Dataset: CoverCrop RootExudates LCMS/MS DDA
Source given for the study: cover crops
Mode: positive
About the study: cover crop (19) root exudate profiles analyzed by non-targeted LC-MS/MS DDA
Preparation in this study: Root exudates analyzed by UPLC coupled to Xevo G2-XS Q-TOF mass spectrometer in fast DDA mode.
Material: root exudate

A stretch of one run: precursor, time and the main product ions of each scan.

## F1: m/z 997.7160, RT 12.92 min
m/z;Intensity
997.7037;100
921.3463;2
754.9794;2
890.0706;1
244.1680;1
618.3357;1
713.4955;1
687.1638;1
706.5184;1
840.3892;1

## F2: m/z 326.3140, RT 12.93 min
m/z;Intensity
145.0971;100
285.1009;90
282.3167;88
215.0351;82
285.2935;82
167.1374;75
137.0628;70
74.0624;67
170.1898;62
228.2221;62

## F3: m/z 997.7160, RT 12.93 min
m/z;Intensity
997.7022;100
552.8151;1
645.5287;1
843.0788;1
951.6095;1
989.8815;1
636.8444;1
717.4878;1
866.7165;1
602.6611;1

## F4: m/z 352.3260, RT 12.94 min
m/z;Intensity
270.2812;100
271.2849;18
102.0921;5
186.1941;3

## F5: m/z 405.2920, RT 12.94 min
m/z;Intensity
405.2957;100
345.2715;87
163.0628;70
177.0536;51
330.1859;51
383.0193;48
131.0872;44
71.0868;39
149.0258;39
257.2302;38

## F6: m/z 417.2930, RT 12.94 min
m/z;Intensity
217.1047;100
97.1035;97
205.1058;87
149.0304;83
189.0828;81
249.0715;76
105.0716;67
163.0629;56
255.2244;53
217.1152;46

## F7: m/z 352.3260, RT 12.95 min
m/z;Intensity
270.2813;100
271.2835;15
271.2742;6
88.0786;4

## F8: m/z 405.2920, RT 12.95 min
m/z;Intensity
163.1504;100
355.3436;53
95.0821;32
176.1469;28
205.1889;28
363.2728;28
153.0398;27
149.0230;24
191.0845;22
261.1666;22

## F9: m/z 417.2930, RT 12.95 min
m/z;Intensity
168.0840;100
79.0603;68
258.2342;66
161.0401;64
275.1866;62
346.0933;58
231.1197;53
361.1967;50
277.2417;49
149.1269;47

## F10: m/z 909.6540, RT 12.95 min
m/z;Intensity
909.6533;100
657.4537;1
875.5226;1
400.4742;1
279.0172;1
490.8040;1
509.1014;1
750.3431;1
535.7219;1
556.7556;1

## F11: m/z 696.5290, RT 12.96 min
m/z;Intensity
262.2535;100
516.4762;67
517.4873;63
516.4940;41
262.2660;33
518.4939;21
263.2584;20
272.2662;18
534.5037;13
215.1546;10

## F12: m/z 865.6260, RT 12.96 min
m/z;Intensity
865.6259;100
729.4166;2
762.8493;1
838.5371;1
786.3224;1
389.2564;1
239.1291;1
679.1740;1
690.1796;1
827.2144;1

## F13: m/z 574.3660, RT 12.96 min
m/z;Intensity
472.8152;100
243.1390;69
553.8765;65
177.0996;54
547.3608;49
295.0231;38
439.1995;37
145.0125;32
386.2667;31
533.3801;31

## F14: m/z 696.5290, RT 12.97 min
m/z;Intensity
262.2548;100
516.4902;21
517.4879;20
696.5373;18
516.4707;17
263.2569;11
518.4893;11
534.4920;9
504.4771;9
535.4941;6

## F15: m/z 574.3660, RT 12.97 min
m/z;Intensity
560.2660;100
297.2865;87
541.0223;87
166.0810;74
176.9881;51
386.2217;47
254.2087;45
553.3660;40
437.2714;38
569.6735;34

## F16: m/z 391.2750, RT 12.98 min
m/z;Intensity
149.0274;100
133.1004;53
375.2791;53
341.3184;41
177.0728;39
391.2769;25
341.3265;25
149.0574;24
91.0547;21
186.1390;21

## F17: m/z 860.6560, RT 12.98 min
m/z;Intensity
843.6396;100
327.2369;77
736.5424;75
667.5590;58
787.5891;57
787.5544;51
701.5132;40
843.6226;39
513.3715;39
657.5168;38

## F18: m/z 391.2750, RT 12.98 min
m/z;Intensity
177.0784;100
391.2788;61
341.3271;53
374.2926;51
149.0373;42
158.1116;42
177.1600;38
266.0550;38
204.1874;37
341.3443;34

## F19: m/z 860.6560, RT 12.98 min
m/z;Intensity
860.6573;100
787.5763;38
843.6133;34
609.3518;28
447.7924;23
678.4514;17
650.5352;15
133.0896;15
265.1784;15
198.2272;14

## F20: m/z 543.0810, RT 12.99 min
m/z;Intensity
503.3476;100
438.1165;60
145.0257;40
265.1701;35
451.3591;33
306.9236;32
315.2137;32
192.9843;30
501.3786;27
246.0618;26

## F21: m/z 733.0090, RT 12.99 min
m/z;Intensity
186.1304;100
727.5861;93
561.3500;80
570.9655;80
599.5017;71
553.8578;68
604.9028;63
517.3398;61
215.1462;59
655.3820;56

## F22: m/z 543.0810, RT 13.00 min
m/z;Intensity
168.1039;100
357.0239;87
53.0396;53
192.0763;53
526.4251;53
385.1738;47
346.9552;44
503.4275;44
140.0721;42
367.0849;42

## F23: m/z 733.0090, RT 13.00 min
m/z;Intensity
157.1042;100
233.1906;91
117.0914;71
189.0194;60
251.1591;55
670.4491;53
575.3656;47
133.0864;46
273.2139;44
733.0092;44

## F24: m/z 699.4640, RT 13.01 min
m/z;Intensity
699.4548;100
670.9720;10
117.0900;7
670.4743;5
639.5160;5
572.9756;5
470.8333;5
382.1436;4
611.2225;4
425.2148;4

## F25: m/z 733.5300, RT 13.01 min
m/z;Intensity
369.2267;100
699.4774;96
403.3192;88
361.2729;86
131.0723;78
193.1173;78
517.3115;78
117.0665;57
695.2735;53
297.0727;51

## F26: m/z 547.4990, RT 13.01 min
m/z;Intensity
210.1825;100
210.1920;85
227.2095;32
211.1886;18
530.4996;11
190.1428;5
209.2029;5
457.3083;5
531.4872;4
409.1571;4

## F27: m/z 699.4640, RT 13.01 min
m/z;Intensity
529.2775;100
613.5074;93
87.0488;82
650.8958;77
678.1050;70
509.0784;68
542.5893;66
74.1014;64
671.4523;59
651.7202;52

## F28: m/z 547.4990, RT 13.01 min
m/z;Intensity
210.1857;100
227.2113;19
211.1911;16
530.5038;11
531.5121;5
139.1161;4
81.0744;3
507.3521;3
512.4850;2

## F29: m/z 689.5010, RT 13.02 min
m/z;Intensity
97.0687;100
483.3827;77
600.3996;68
661.4502;68
180.1299;57
484.6816;54
440.9417;52
101.0998;46
545.8483;46
649.4464;46

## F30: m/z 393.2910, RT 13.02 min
m/z;Intensity
109.1027;100
95.0831;65
258.0697;65
123.1165;62
121.1042;54
135.1168;52
197.1072;47
197.1373;45
81.0757;44
273.2559;40

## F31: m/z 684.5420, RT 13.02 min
m/z;Intensity
133.0811;100
667.5340;99
177.1178;89
385.3715;81
89.0666;73
656.3546;57
668.5325;48
415.2553;46
341.3359;44
398.2543;40

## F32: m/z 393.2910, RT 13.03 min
m/z;Intensity
191.1807;100
133.1005;87
163.1512;87
95.0958;64
129.1057;60
123.1142;57
115.0643;56
70.0761;51
107.0886;50
119.0868;49

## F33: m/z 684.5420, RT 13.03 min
m/z;Intensity
133.0837;100
415.2594;73
89.0653;44
177.1087;42
385.3736;41
177.1200;37
667.5455;37
550.0016;36
668.5354;35
667.5280;33

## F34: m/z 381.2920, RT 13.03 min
m/z;Intensity
193.0900;100
137.1338;93
95.0884;79
109.0976;59
203.1536;59
121.1028;53
69.0727;47
159.1208;44
259.2056;43
235.1055;40

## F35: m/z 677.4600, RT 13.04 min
m/z;Intensity
493.1406;100
117.0915;51
314.2104;36
233.1853;36
175.1406;25
421.2108;25
157.1237;25
324.1714;24
377.1942;24
604.1608;24

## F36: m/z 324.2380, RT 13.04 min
m/z;Intensity
284.3045;100
284.1034;30
291.2074;28
139.0364;26
185.1241;23
285.1076;23
95.0888;21
149.0556;21
99.0411;19
157.8698;17

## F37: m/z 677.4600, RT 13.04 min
m/z;Intensity
677.4688;100
538.3279;31
207.0910;18
451.2337;18
455.3366;18
176.1403;17
175.1348;16
565.3246;16
328.8320;14
171.1116;13

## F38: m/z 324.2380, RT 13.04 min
m/z;Intensity
283.2671;100
297.1947;67
134.9880;65
178.0844;59
266.1835;55
121.0262;47
138.0847;41
167.0840;41
186.0984;41
186.1095;41

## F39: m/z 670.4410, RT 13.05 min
m/z;Intensity
659.0691;100
630.5649;91
471.3404;79
190.0464;58
403.1864;54
429.1360;46
538.3389;46
662.4816;42
634.4141;40
624.4921;39

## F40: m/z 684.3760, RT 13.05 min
m/z;Intensity
133.0890;100
667.5604;32
638.1829;28
117.0860;27
385.3631;26
205.1182;25
223.0620;25
341.3495;25
466.8038;24
309.2337;23

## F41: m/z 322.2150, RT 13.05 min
m/z;Intensity
322.2163;100
81.0739;45
123.0857;30
67.0571;28
236.1303;27
281.0505;27
267.2172;26
250.1851;23
224.1389;21
235.1665;21

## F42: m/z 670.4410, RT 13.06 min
m/z;Intensity
166.0953;100
100.0828;85
290.2198;64
184.9762;62
570.9067;62
661.7432;62
533.5391;60
335.0688;57
621.6010;57
600.1873;55

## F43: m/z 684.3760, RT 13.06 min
m/z;Intensity
561.1209;100
541.2883;88
175.1284;61
233.1807;53
628.2747;47
622.3921;44
429.9228;41
456.3511;39
417.2924;36
391.9111;34

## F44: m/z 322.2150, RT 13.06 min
m/z;Intensity
281.0522;100
265.0306;35
207.1160;33
266.0273;33
175.0747;27
322.2147;26
277.1478;25
286.2470;21
95.0851;19
223.1376;19

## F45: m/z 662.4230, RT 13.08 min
m/z;Intensity
385.3027;100
366.9745;58
653.8242;58
301.0868;49
284.8740;47
363.1160;47
336.2286;44
164.0928;42
325.1488;40
623.1765;40

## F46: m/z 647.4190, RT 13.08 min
m/z;Intensity
391.2656;100
607.4457;79
327.2720;67
397.0736;61
628.9016;49
248.2008;46
190.9988;43
180.1241;38
230.9473;38
565.9474;38

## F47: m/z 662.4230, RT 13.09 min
m/z;Intensity
607.4054;100
548.4792;71
447.1321;46
624.5372;36
479.3351;35
495.2437;33
491.3152;32
245.0412;31
207.1063;28
283.2728;28

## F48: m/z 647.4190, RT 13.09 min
m/z;Intensity
593.8835;100
583.4170;89
603.5096;77
551.3467;51
561.3859;48
527.5880;38
260.1234;37
530.4437;37
585.8732;34
607.2621;32

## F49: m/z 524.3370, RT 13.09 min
m/z;Intensity
352.6745;100
425.3497;83
520.7927;83
406.2634;71
207.0203;69
342.1924;67
149.0641;64
312.1562;64
427.4048;62
496.2479;62

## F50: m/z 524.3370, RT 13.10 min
m/z;Intensity
483.3500;100
484.3527;75
89.0586;73
214.1869;54
507.2451;51
488.6725;47
209.0873;42
375.2350;39
483.3803;37
428.9892;36

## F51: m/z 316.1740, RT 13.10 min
m/z;Intensity
259.1359;100
242.1054;69
272.1516;43
247.1527;41
135.1152;40
121.1104;31
186.1324;31
234.9778;29
299.2213;27
279.7085;23

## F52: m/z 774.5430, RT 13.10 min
m/z;Intensity
774.5507;100
393.3236;8
312.2093;6
727.6409;6
653.4311;6
407.2464;4
408.9287;4
157.1059;4
717.3945;4
444.2728;4

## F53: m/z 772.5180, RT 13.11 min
m/z;Intensity
772.5127;100
733.0103;8
541.1062;5
523.2845;5
140.9549;5
681.5780;4
175.1358;4
621.3677;4
699.9816;3
758.4673;3

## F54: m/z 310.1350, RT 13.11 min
m/z;Intensity
157.1123;100
172.1242;64
270.2863;56
295.1458;41
217.1856;39
261.1286;37
109.1070;36
238.0635;36
268.1125;36
173.1153;34

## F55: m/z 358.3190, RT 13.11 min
m/z;Intensity
135.1212;100
173.0743;100
194.1280;90
216.1781;90
116.0511;81
132.9877;81
176.0637;81
189.0090;81
204.0864;81
73.0508;71

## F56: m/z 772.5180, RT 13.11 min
m/z;Intensity
772.5258;100
405.7512;4
513.4777;2
505.1548;2
552.3573;2
398.2384;2
507.3165;2
704.0395;2
117.0595;2
59.0491;2

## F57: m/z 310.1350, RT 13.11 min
m/z;Intensity
185.1208;100
266.2107;85
214.1404;64
157.0922;62
165.0849;62
241.2014;62
252.0966;62
193.0742;59
195.0580;59
268.2969;56

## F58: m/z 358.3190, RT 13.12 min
m/z;Intensity
178.1017;100
189.0543;97
191.0963;90
95.0811;71
109.1077;68
107.0865;65
187.0125;65
161.1276;61
150.1427;58
155.0372;58

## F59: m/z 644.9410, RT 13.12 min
m/z;Intensity
271.2047;100
605.2148;94
582.3815;88
292.1843;85
133.0954;82
293.0809;79
177.1208;76
483.3976;70
101.0600;61
296.1237;61

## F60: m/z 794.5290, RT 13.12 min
m/z;Intensity
794.5314;100
752.4934;2
669.4779;2
652.5020;2
324.3271;1
496.7972;1
509.1285;1
416.7937;1
645.2180;1
377.1537;1
